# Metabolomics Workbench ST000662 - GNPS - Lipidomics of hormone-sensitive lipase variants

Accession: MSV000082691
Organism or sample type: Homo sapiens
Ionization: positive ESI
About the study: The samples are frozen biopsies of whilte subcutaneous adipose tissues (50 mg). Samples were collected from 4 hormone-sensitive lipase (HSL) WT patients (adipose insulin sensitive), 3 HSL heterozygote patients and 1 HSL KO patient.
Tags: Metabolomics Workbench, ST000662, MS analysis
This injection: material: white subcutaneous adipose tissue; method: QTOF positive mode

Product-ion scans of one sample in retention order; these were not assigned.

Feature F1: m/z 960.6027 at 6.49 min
MZ | Height
184.0730 | 10
625.5183 | 3
766.5732 | 100
768.5924 | 2
960.6007 | 23

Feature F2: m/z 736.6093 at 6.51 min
MZ | Height
125.0007 | 3
184.0743 | 100
185.0771 | 34
186.0785 | 15
359.2595 | 10
361.2745 | 2
378.2779 | 6
595.5089 | 4
734.2421 | 4

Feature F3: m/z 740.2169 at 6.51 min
MZ | Height
125.0002 | 2
184.0734 | 22
185.0788 | 4
186.0773 | 6
203.1835 | 2
269.2250 | 3
313.2738 | 9
551.5076 | 4
557.5051 | 2
597.6283 | 2
599.5020 | 100
625.5200 | 3
681.4775 | 4
681.5029 | 2

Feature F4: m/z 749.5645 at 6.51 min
MZ | Height
184.0742 | 3
266.2850 | 3
267.2889 | 3
279.2685 | 3
280.2722 | 2
364.2623 | 41
365.2656 | 30
385.2751 | 77
386.2783 | 100
508.2844 | 4
509.2854 | 6
608.5125 | 36
731.5204 | 6
747.1577 | 3

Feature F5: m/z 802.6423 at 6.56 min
MZ | Height
125.0006 | 5
166.0626 | 2
184.0733 | 37
184.8544 | 2
185.0720 | 2
478.3322 | 3
496.3386 | 5
504.3435 | 2
577.5183 | 3
603.5296 | 2
617.5543 | 3
743.4980 | 3
744.5911 | 100
760.5839 | 22

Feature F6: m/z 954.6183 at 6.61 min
MZ | Height
184.0734 | 11
760.5856 | 100
954.6160 | 25

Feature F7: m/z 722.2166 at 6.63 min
MZ | Height
120.9663 | 7
164.0089 | 14
263.2331 | 7
266.2852 | 25
279.2654 | 11
306.2759 | 5
337.2745 | 81
364.2612 | 38
439.2236 | 15
521.4612 | 7
559.5082 | 14
581.4879 | 19
679.4686 | 100
720.2214 | 6

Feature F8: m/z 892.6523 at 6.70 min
MZ | Height
184.0728 | 17
506.3574 | 2
526.3260 | 2
575.5070 | 4
577.5086 | 2
651.5284 | 2
707.6013 | 5
792.6082 | 2
810.5893 | 2
821.5990 | 2
832.5660 | 3
834.6019 | 100
874.6554 | 2
892.6562 | 41

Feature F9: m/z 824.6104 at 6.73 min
MZ | Height
162.9547 | 3
184.0731 | 19
198.0886 | 4
551.5038 | 3
603.5332 | 1
639.5725 | 2
641.4867 | 1
764.4974 | 3
765.4849 | 31
766.5754 | 3
789.6111 | 1
821.9988 | 1
824.6143 | 100

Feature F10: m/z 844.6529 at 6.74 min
MZ | Height
184.0736 | 14
784.1074 | 1
786.6024 | 100
844.6546 | 16

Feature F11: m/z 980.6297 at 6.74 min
MZ | Height
184.0736 | 10
786.6025 | 100
980.6315 | 25

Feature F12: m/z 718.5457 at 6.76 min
MZ | Height
86.0988 | 1
125.0010 | 3
184.0742 | 48
239.2376 | 1
265.2528 | 1
308.2959 | 1
478.3316 | 5
480.3457 | 3
575.6939 | 1
577.5198 | 100
716.2953 | 4

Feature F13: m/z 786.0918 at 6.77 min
MZ | Height
86.0990 | 4
125.0012 | 10
166.0638 | 2
184.0740 | 100
184.7740 | 3
184.8562 | 9
184.9691 | 2
185.0742 | 4
185.1729 | 1
502.3306 | 3
506.3625 | 2
524.3729 | 8
603.5346 | 3
784.1103 | 21

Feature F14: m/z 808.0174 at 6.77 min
MZ | Height
125.0015 | 5
146.9825 | 11
184.0740 | 35
465.2344 | 2
506.3602 | 3
524.3865 | 2
603.5353 | 21
614.1813 | 20
616.1782 | 2
625.5184 | 72
749.5107 | 100
786.6021 | 44
787.6019 | 8
788.6159 | 6

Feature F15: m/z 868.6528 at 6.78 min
MZ | Height
184.0740 | 12
683.5961 | 5
808.0446 | 1
810.6028 | 100
868.6500 | 33

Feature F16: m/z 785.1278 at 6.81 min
MZ | Height
124.9997 | 3
184.0735 | 100
185.0769 | 12
186.0788 | 4
457.2027 | 2
502.3360 | 2
603.5320 | 7
604.5393 | 5
725.1085 | 3
727.5504 | 8
739.4529 | 3
783.5840 | 4

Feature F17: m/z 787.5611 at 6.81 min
MZ | Height
86.0986 | 4
125.0006 | 9
184.0736 | 100
184.8558 | 2
185.0759 | 43
524.3715 | 3
525.3740 | 4
604.5378 | 2
785.1099 | 19

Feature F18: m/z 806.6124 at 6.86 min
MZ | Height
184.0735 | 24
343.1941 | 6
459.2176 | 3
479.1880 | 2
493.3892 | 1
507.3685 | 2
533.3851 | 1
575.5062 | 1
617.5137 | 1
653.5483 | 1
748.5932 | 5
763.4589 | 28
789.6223 | 3
806.6031 | 100

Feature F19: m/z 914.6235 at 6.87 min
MZ | Height
184.0733 | 16
611.5387 | 1
719.5883 | 2
720.5895 | 100
836.6150 | 1
879.6637 | 1
897.6846 | 2
914.6221 | 28

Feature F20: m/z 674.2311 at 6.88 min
MZ | Height
555.1692 | 1
557.1631 | 4
614.1814 | 25
616.1762 | 100
674.2297 | 17

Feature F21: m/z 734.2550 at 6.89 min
MZ | Height
184.0737 | 26
557.1646 | 2
593.5400 | 3
616.1774 | 100
674.2306 | 19
734.2515 | 7

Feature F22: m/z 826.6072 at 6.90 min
MZ | Height
59.0639 | 1
184.0736 | 5
185.0762 | 1
341.3059 | 2
511.4028 | 1
525.3785 | 1
544.3392 | 1
603.5252 | 1
627.5343 | 31
641.5820 | 1
766.5222 | 1
768.5560 | 33
809.6416 | 1
826.6134 | 100

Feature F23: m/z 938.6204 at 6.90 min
MZ | Height
184.0734 | 12
195.0376 | 2
603.5363 | 11
744.5901 | 100
938.6149 | 47

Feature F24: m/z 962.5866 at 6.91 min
MZ | Height
184.0743 | 2
195.0365 | 13
341.3061 | 4
547.4714 | 3
549.4847 | 2
603.5358 | 2
627.5359 | 72
638.6100 | 4
645.4712 | 3
744.5944 | 3
768.5577 | 100
909.7043 | 4
927.7180 | 4
962.5859 | 97

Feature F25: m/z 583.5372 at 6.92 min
MZ | Height
263.2362 | 3
264.2399 | 3
283.2263 | 5
284.2302 | 5
285.2423 | 36
286.2455 | 33
311.2578 | 14
312.2613 | 14
337.2738 | 28
338.2776 | 39
339.2890 | 4
340.2924 | 6
548.4749 | 100
566.4860 | 10

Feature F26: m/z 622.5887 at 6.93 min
MZ | Height
59.0634 | 23
262.2534 | 6
264.2676 | 9
282.2826 | 5
285.2439 | 15
286.2435 | 16
311.2590 | 9
312.2630 | 12
337.2767 | 8
338.2790 | 9
548.4672 | 7
604.5958 | 16
605.4895 | 15
622.5838 | 100

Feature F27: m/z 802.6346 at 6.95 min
MZ | Height
184.0730 | 22
185.0762 | 2
361.2732 | 2
387.2880 | 1
413.3046 | 1
442.3091 | 2
520.3394 | 2
603.5346 | 9
661.5518 | 2
744.5906 | 76
770.6077 | 1
784.6100 | 2
802.6237 | 100

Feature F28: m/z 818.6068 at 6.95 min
MZ | Height
184.0728 | 15
550.3264 | 1
633.5804 | 32
635.5406 | 1
677.5433 | 1
759.5292 | 3
760.5850 | 4
816.0157 | 1
818.6033 | 100

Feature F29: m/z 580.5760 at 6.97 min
MZ | Height
59.0632 | 25
95.0849 | 2
109.1033 | 2
207.1009 | 2
253.2537 | 8
254.2580 | 3
264.2686 | 2
266.2851 | 4
313.2737 | 12
522.5280 | 7
562.4658 | 4
562.5455 | 2
578.7382 | 4
580.5732 | 100

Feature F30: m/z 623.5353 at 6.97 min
MZ | Height
59.0639 | 28
116.9687 | 11
152.9859 | 3
195.0354 | 100
232.9834 | 1
429.3824 | 2
452.3584 | 7
452.3790 | 2
588.5332 | 4
605.6082 | 16
623.5370 | 63

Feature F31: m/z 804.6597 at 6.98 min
MZ | Height
184.0733 | 20
185.0755 | 1
605.5493 | 2
619.5644 | 2
745.5085 | 2
745.6001 | 1
746.6057 | 100
747.6152 | 1

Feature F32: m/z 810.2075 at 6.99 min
MZ | Height
184.0730 | 13
389.3056 | 1
557.1617 | 3
616.1766 | 100
752.5584 | 4
810.2065 | 87

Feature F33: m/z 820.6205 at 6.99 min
MZ | Height
184.0734 | 26
616.1760 | 1
635.5916 | 1
679.5660 | 2
762.6022 | 72
818.0377 | 1
820.6240 | 100

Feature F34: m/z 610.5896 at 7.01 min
MZ | Height
59.0646 | 40
252.2706 | 2
264.2695 | 11
282.2787 | 3
311.2580 | 3
312.2622 | 6
313.2646 | 4
337.2754 | 2
338.2778 | 6
339.2827 | 4
534.5229 | 6
575.4957 | 19
593.5052 | 6
610.5881 | 100

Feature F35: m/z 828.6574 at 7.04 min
MZ | Height
184.0735 | 16
770.6074 | 100
810.6273 | 2
828.6560 | 33

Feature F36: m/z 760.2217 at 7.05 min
MZ | Height
86.0983 | 2
125.0002 | 3
184.0736 | 100
185.0764 | 26
742.6286 | 7
758.2249 | 5

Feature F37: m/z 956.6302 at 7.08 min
MZ | Height
184.0734 | 10
762.6014 | 100
956.6307 | 31

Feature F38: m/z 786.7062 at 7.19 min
MZ | Height
86.0984 | 2
125.0005 | 6
166.0629 | 1
184.0736 | 100
185.0760 | 38
768.6454 | 14
784.1614 | 9

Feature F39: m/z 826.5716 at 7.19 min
MZ | Height
125.0015 | 1
162.9561 | 2
184.0735 | 19
577.5226 | 2
628.5364 | 1
643.5085 | 1
664.6247 | 2
766.5049 | 11
767.4971 | 18
768.5760 | 1
793.6554 | 2
811.6006 | 1
811.6620 | 4
826.5739 | 100

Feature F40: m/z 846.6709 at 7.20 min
MZ | Height
184.0735 | 14
788.6167 | 100
846.6647 | 27

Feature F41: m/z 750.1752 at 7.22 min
MZ | Height
164.0076 | 13
361.2740 | 9
387.2874 | 5
439.2200 | 6
477.3217 | 9
549.4884 | 67
575.4925 | 7
587.5417 | 16
601.5168 | 7
609.5262 | 17
632.1661 | 6
632.1932 | 6
707.4993 | 100
748.1556 | 5

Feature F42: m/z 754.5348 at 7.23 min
MZ | Height
337.2745 | 2
339.2901 | 2
361.2742 | 8
362.2785 | 13
363.2810 | 8
365.3051 | 3
392.2925 | 6
393.2959 | 9
394.2992 | 5
455.3362 | 2
481.3528 | 3
577.5194 | 3
613.5559 | 100
736.5583 | 2

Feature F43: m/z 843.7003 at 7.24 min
MZ | Height
124.9994 | 2
184.0735 | 35
575.4976 | 2
576.5132 | 2
602.5233 | 3
658.5847 | 3
767.6497 | 3
781.6257 | 2
783.5153 | 2
784.5326 | 8
785.5919 | 3
785.6528 | 100
825.6292 | 8
825.6696 | 2

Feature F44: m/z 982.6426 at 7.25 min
MZ | Height
184.0730 | 9
788.6165 | 100
947.6905 | 1
965.7053 | 1
982.6477 | 35

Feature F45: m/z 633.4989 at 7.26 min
MZ | Height
165.0913 | 60
205.1333 | 61
429.3708 | 20
498.1484 | 12
555.1512 | 5
556.1527 | 4
557.1669 | 5
558.1686 | 6
560.1478 | 5
571.1758 | 14
573.1596 | 4
615.1650 | 5
616.1774 | 29
633.4975 | 100

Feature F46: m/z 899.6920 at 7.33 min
MZ | Height
179.1426 | 1
277.2164 | 2
293.2087 | 2
575.4906 | 1
589.4833 | 6
599.5009 | 1
602.5233 | 2
605.4774 | 8
643.4572 | 11
645.4743 | 1
839.6136 | 1
841.6459 | 2
881.6864 | 26
899.6893 | 100

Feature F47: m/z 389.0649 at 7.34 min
MZ | Height
116.9689 | 36
134.9792 | 5
152.9890 | 3
195.0364 | 100
329.0097 | 1
371.0553 | 16
389.0652 | 6

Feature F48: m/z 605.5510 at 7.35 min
MZ | Height
252.2678 | 3
264.2687 | 19
265.2722 | 16
282.2796 | 3
285.2422 | 7
311.2575 | 9
313.2734 | 9
339.2899 | 6
549.4827 | 7
575.5961 | 2
587.5046 | 5
587.5955 | 6
603.5336 | 2
605.5506 | 100

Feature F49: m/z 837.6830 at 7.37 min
MZ | Height
59.0644 | 1
184.0732 | 21
564.3915 | 1
578.5282 | 1
632.5654 | 1
638.5598 | 1
652.5413 | 2
654.5494 | 5
654.5936 | 1
778.5453 | 11
778.6049 | 1
779.5765 | 4
802.6240 | 1
837.6761 | 100

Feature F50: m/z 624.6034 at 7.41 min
MZ | Height
59.0642 | 27
325.2407 | 16
327.2541 | 100
353.2671 | 21
379.2854 | 18
407.3164 | 92
435.3484 | 30
437.3641 | 33
463.3805 | 39
491.4104 | 26
519.4399 | 68
547.4724 | 19
589.5044 | 32
624.6033 | 97

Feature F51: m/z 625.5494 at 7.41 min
MZ | Height
59.0643 | 100
195.0363 | 16
327.2535 | 30
328.2602 | 30
380.2861 | 9
407.3146 | 16
408.3195 | 32
436.3524 | 17
438.3688 | 18
464.3810 | 15
492.4114 | 8
519.4408 | 10
520.4470 | 47
590.5226 | 9

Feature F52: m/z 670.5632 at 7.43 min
MZ | Height
211.2058 | 3
397.2947 | 33
411.3077 | 6
425.3271 | 31
523.4716 | 61
525.4694 | 2
537.4832 | 9
551.4852 | 2
603.5481 | 2
615.4932 | 10
635.5765 | 2
653.4409 | 2
653.5319 | 3
670.5579 | 100

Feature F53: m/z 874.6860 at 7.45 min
MZ | Height
184.0729 | 4
575.5001 | 21
577.4091 | 2
577.5193 | 14
601.5179 | 14
603.5345 | 2
814.5742 | 1
816.6343 | 1
839.6393 | 1
839.6711 | 1
856.6656 | 2
857.6556 | 3
857.7559 | 2
874.6748 | 100

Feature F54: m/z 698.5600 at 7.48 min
MZ | Height
383.1425 | 6
425.2891 | 37
439.2021 | 21
453.3216 | 24
495.2660 | 41
523.4714 | 52
551.3261 | 31
551.4954 | 4
594.1636 | 5
607.3904 | 16
616.5004 | 22
638.1569 | 21
639.1603 | 12
698.5559 | 100

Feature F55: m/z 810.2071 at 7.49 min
MZ | Height
184.0733 | 4
557.1628 | 3
575.5012 | 1
614.2245 | 1
616.1761 | 100
616.4999 | 3
627.5886 | 4
669.5849 | 2
750.5756 | 2
751.5143 | 2
751.5795 | 8
775.6190 | 1
792.6638 | 1
810.2056 | 82

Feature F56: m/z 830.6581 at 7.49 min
MZ | Height
184.0734 | 11
533.3824 | 3
535.3975 | 2
557.3839 | 3
559.3954 | 2
573.4873 | 3
575.5005 | 2
601.5196 | 6
616.1765 | 3
770.5914 | 2
772.6193 | 10
795.6126 | 3
812.6396 | 3
830.6609 | 100

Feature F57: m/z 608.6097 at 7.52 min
MZ | Height
59.0641 | 1
262.2545 | 1
327.0781 | 5
328.0817 | 4
383.1404 | 6
384.1422 | 11
439.2031 | 13
440.2060 | 31
495.2645 | 24
496.2687 | 100
551.3257 | 12
552.3305 | 87
590.5872 | 1
608.6087 | 4

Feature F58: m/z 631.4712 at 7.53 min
MZ | Height
252.2688 | 1
253.2719 | 1
262.2537 | 2
263.2568 | 2
264.2691 | 14
265.2720 | 12
282.2801 | 2
283.2806 | 2
569.1764 | 1
601.6090 | 1
613.6091 | 8
614.1606 | 1
629.6136 | 2
631.4689 | 100

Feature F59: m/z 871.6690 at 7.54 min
MZ | Height
184.0732 | 21
195.0367 | 2
549.4857 | 1
643.4582 | 1
686.6124 | 2
739.5419 | 1
811.0719 | 1
812.5883 | 1
813.6838 | 100
853.6707 | 5
871.6720 | 86

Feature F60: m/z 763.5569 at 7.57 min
MZ | Height
101.1092 | 6
184.0740 | 96
185.0778 | 15
327.0788 | 12
383.1443 | 32
439.2039 | 65
492.3704 | 6
495.2683 | 100
551.3290 | 51
578.5192 | 6
601.5245 | 9
602.5255 | 21
607.3942 | 14
728.5992 | 6
